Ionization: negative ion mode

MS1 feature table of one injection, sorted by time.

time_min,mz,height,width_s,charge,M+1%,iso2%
7.45,182.930,1.2e1,11,-,-,-
7.45,174.855,1.2e1,8,-,-,-
7.46,300.784,3.3e1,6,-,-,-
7.46,535.703,1.2e1,7,-,-,-
7.48,312.777,2.7e1,8,-,-,-
7.48,492.739,2.5e1,9,-,-,-
7.48,219.820,2.0e1,12,-,-,-
7.48,418.784,1.9e1,7,-,-,-
7.48,297.798,1.3e1,6,-,-,-
7.48,446.658,1.0e1,8,-,-,-
7.48,742.495,6.1e0,10,-,-,-
7.50,240.856,3.6e1,13,-,-,-
7.50,220.823,2.0e1,6,-,-,-
7.50,528.682,1.8e1,16,-,-,-
7.50,368.739,1.8e1,11,-,-,-
7.50,321.741,1.6e1,12,-,-,-
7.50,146.931,1.5e1,7,-,-,-
7.50,369.702,1.5e1,9,-,-,-
7.50,538.700,1.5e1,9,-,-,-
7.50,204.883,1.5e1,10,-,-,-
7.52,299.776,2.6e1,22,-,-,-
7.52,180.936,1.5e1,21,-,-,-
7.53,187.878,1.8e1,13,-,-,-
7.53,174.860,1.7e1,10,-,-,-
7.57,436.682,1.3e1,8,-,-,-
7.58,137.006,1.8e1,18,-,-,-
7.58,219.816,1.8e1,8,-,-,-
7.58,258.811,1.5e1,7,-,-,-
7.60,163.882,1.8e1,9,-,-,-
7.60,451.672,1.3e1,7,-,-,-
7.60,237.857,1.3e1,16,-,-,-
7.62,178.842,2.6e1,7,-,-,-
7.62,166.889,2.0e1,4,-,-,-
7.62,490.654,1.6e1,12,-,-,-
7.62,247.928,1.4e1,10,-,-,-
7.63,270.859,2.8e1,19,-,-,-
7.63,256.826,2.2e1,6,-,-,-
7.63,264.808,1.4e1,7,-,-,-
7.65,444.675,2.6e1,9,-,-,-
7.65,401.794,2.4e1,8,-,-,-
7.65,492.731,2.0e1,10,-,-,-
7.65,100.929,1.7e1,11,-,-,-
7.67,429.793,2.3e1,8,-,-,-
7.67,216.827,1.7e1,13,-,-,-
7.67,239.862,1.5e1,15,-,-,-
7.67,293.742,7.1e0,10,-,-,-
7.69,242.856,2.7e1,8,-,-,-
7.69,137.005,1.5e1,4,-,-,-
7.69,234.865,1.3e1,6,-,-,-
7.70,143.895,3.3e1,7,-,-,-
7.70,344.848,2.5e1,26,-,-,-
7.70,142.891,2.3e1,19,-,-,-
7.70,216.817,1.7e1,9,-,-,-
7.70,475.785,1.7e1,11,-,-,-
7.72,244.851,3.1e1,9,-,-,-
7.72,342.842,2.8e1,23,-,-,-
7.72,259.815,2.4e1,14,-,-,-
7.72,401.715,1.5e1,7,-,-,-
7.72,104.925,1.0e1,21,-,-,-
7.74,651.623,1.3e1,7,-,-,-
7.74,566.694,1.0e1,12,-,-,-
7.75,166.885,2.2e1,7,-,-,-
7.75,217.823,1.8e1,19,-,-,-
7.75,174.890,1.8e1,5,-,-,-
7.77,190.884,2.7e1,11,-,-,-
7.77,235.811,1.1e1,6,-,-,-
7.79,627.650,1.2e1,8,-,-,-
7.80,143.893,3.8e1,130,-,-,-
7.80,363.714,2.2e1,12,-,-,-
7.80,262.809,2.2e1,8,-,-,-
7.80,188.878,1.5e1,8,-,-,-
7.80,636.565,1.2e1,10,-,-,-
7.80,117.922,1.2e1,15,-,-,-
7.82,140.894,3.3e1,110,-,-,-
7.82,189.883,9.1e0,13,-,-,-
7.84,250.934,2.3e1,26,-,-,-
7.86,187.882,2.4e1,13,-,-,-
7.86,222.824,2.3e1,10,-,-,-
7.86,243.854,2.1e1,17,-,-,-
7.86,219.821,1.7e1,7,-,-,-
7.86,245.849,1.6e1,11,-,-,-
7.86,176.849,1.5e1,9,-,-,-
7.87,220.824,2.9e1,14,-,-,-
7.87,184.883,2.4e1,3,-,-,-
7.87,246.932,1.7e1,5,-,-,-
7.87,123.962,8.8e0,9,-,-,-
7.89,101.962,2.3e1,14,-,-,-
7.89,174.893,2.0e1,4,-,-,-
7.89,258.822,1.9e1,10,-,-,-
7.89,174.857,1.7e1,29,-,-,-
7.89,345.847,1.0e1,6,-,-,-
7.91,176.853,1.2e1,10,-,-,-
7.92,242.857,2.9e1,8,-,-,-
7.92,148.897,2.6e1,18,-,-,-
7.92,360.708,1.8e1,6,-,-,-
7.94,145.893,2.8e1,15,-,-,-
7.94,534.680,1.1e1,7,-,-,-
7.96,527.687,2.6e1,8,-,-,-
7.96,216.822,1.8e1,6,-,-,-
7.96,300.861,1.3e1,11,-,-,-
7.96,734.569,9.1e0,7,-,-,-
7.97,260.818,2.2e1,13,-,-,-
7.97,241.860,1.4e1,12,-,-,-
7.99,258.813,1.7e1,4,-,-,-
7.99,234.870,1.4e1,7,-,-,-
7.99,431.779,1.1e1,8,-,-,-
8.01,429.790,3.2e1,23,-,-,-
8.01,444.693,2.4e1,19,-,-,-
8.01,262.811,2.3e1,7,-,-,-
8.01,630.595,1.7e1,6,-,-,-
8.01,321.743,1.5e1,7,-,-,-
8.03,240.857,3.7e1,11,-,-,-
8.03,187.881,1.7e1,6,-,-,-
8.03,317.746,1.2e1,8,-,-,-
8.03,589.567,9.1e0,11,-,-,-
8.04,200.885,3.1e1,33,-,-,-
8.04,163.889,1.9e1,8,-,-,-
8.04,257.821,9.3e0,11,-,-,-
8.06,370.750,1.8e1,9,-,-,-
8.08,206.869,1.2e1,9,-,-,-
8.08,508.612,1.2e1,7,-,-,-
8.08,442.671,1.0e1,6,-,-,-
8.09,200.889,3.2e1,11,-,-,-
8.09,100.929,1.8e1,24,-,-,-
8.09,430.785,1.5e1,17,-,-,-
8.11,300.777,3.4e1,5,-,-,-
8.11,270.857,3.0e1,16,-,-,-
8.11,529.685,2.5e1,4,-,-,-
8.11,174.861,2.3e1,11,-,-,-
8.11,318.746,2.2e1,29,-,-,-
8.11,145.896,2.1e1,10,-,-,-
8.11,158.933,1.4e1,11,-,-,-
8.11,675.559,1.1e1,10,-,-,-
8.11,180.865,9.1e0,8,-,-,-
8.13,220.823,3.8e1,16,-,-,-
8.13,184.885,1.8e1,21,-,-,-
8.14,324.737,1.4e1,12,-,-,-
8.14,104.926,1.0e1,9,-,-,-
8.18,192.885,1.3e1,6,-,-,-
8.18,413.739,1.1e1,11,-,-,-
8.20,310.773,3.0e1,17,-,-,-
8.20,299.783,2.7e1,12,-,-,-
8.20,102.961,1.5e1,17,-,-,-
8.20,248.851,1.4e1,14,-,-,-
8.21,270.855,2.8e1,14,-,-,-
8.21,102.929,2.1e1,21,-,-,-
8.21,529.698,1.7e1,5,-,-,-
8.21,248.927,1.7e1,13,-,-,-
8.21,497.706,1.5e1,4,-,-,-
8.21,420.777,1.2e1,8,-,-,-
8.23,237.861,1.4e1,12,-,-,-
8.25,137.003,2.6e1,16,-,-,-
8.25,219.822,1.7e1,19,-,-,-
8.25,217.821,1.6e1,13,-,-,-
8.25,174.891,1.4e1,12,-,-,-
8.25,117.926,1.1e1,7,-,-,-
8.28,202.887,3.8e1,73,-,-,-
8.28,307.777,3.6e1,17,-,-,-
8.28,342.837,3.0e1,7,-,-,-
8.28,362.712,2.7e1,28,-,-,-
8.28,264.821,1.4e1,7,-,-,-
8.28,442.675,1.3e1,12,-,-,-
8.28,505.714,9.3e0,11,-,-,-
8.30,529.695,2.5e1,17,-,-,-
8.30,320.746,2.1e1,9,-,-,-
8.30,214.825,1.7e1,10,-,-,-
8.30,180.937,1.4e1,8,-,-,-
8.30,189.877,1.1e1,12,-,-,-
8.31,303.776,3.5e1,22,-,-,-
8.31,186.881,1.0e1,8,-,-,-
8.33,148.899,3.1e1,8,-,-,-
8.35,217.826,1.8e1,16,-,-,-
8.35,483.686,1.8e1,8,-,-,-
8.35,368.724,1.5e1,8,-,-,-
8.37,104.925,1.1e1,9,-,-,-
8.38,240.860,3.3e1,22,-,-,-
8.38,401.796,1.8e1,9,-,-,-
8.38,180.934,1.3e1,10,-,-,-
8.40,246.852,2.5e1,15,-,-,-
8.40,675.532,1.4e1,7,-,-,-
8.42,322.745,2.1e1,13,-,-,-
8.42,544.580,1.0e1,5,-,-,-
8.43,202.885,2.7e1,8,-,-,-
8.43,101.964,2.3e1,82,-,-,-
8.43,174.861,2.0e1,6,-,-,-
8.43,264.814,1.6e1,9,-,-,-
8.43,316.860,1.4e1,8,-,-,-
8.45,344.842,3.2e1,8,-,-,-
8.45,270.853,3.1e1,4,-,-,-
8.45,176.858,1.5e1,8,-,-,-
8.45,248.860,1.5e1,9,-,-,-
8.47,216.821,2.3e1,8,-,-,-
8.47,248.933,1.8e1,7,-,-,-
8.48,360.721,2.4e1,9,-,-,-
8.48,220.818,2.4e1,9,-,-,-
8.48,188.881,1.8e1,30,-,-,-
8.48,204.885,1.6e1,11,-,-,-
8.50,202.889,3.7e1,26,-,-,-
8.50,148.894,2.2e1,20,-,-,-
8.50,503.713,1.8e1,8,-,-,-
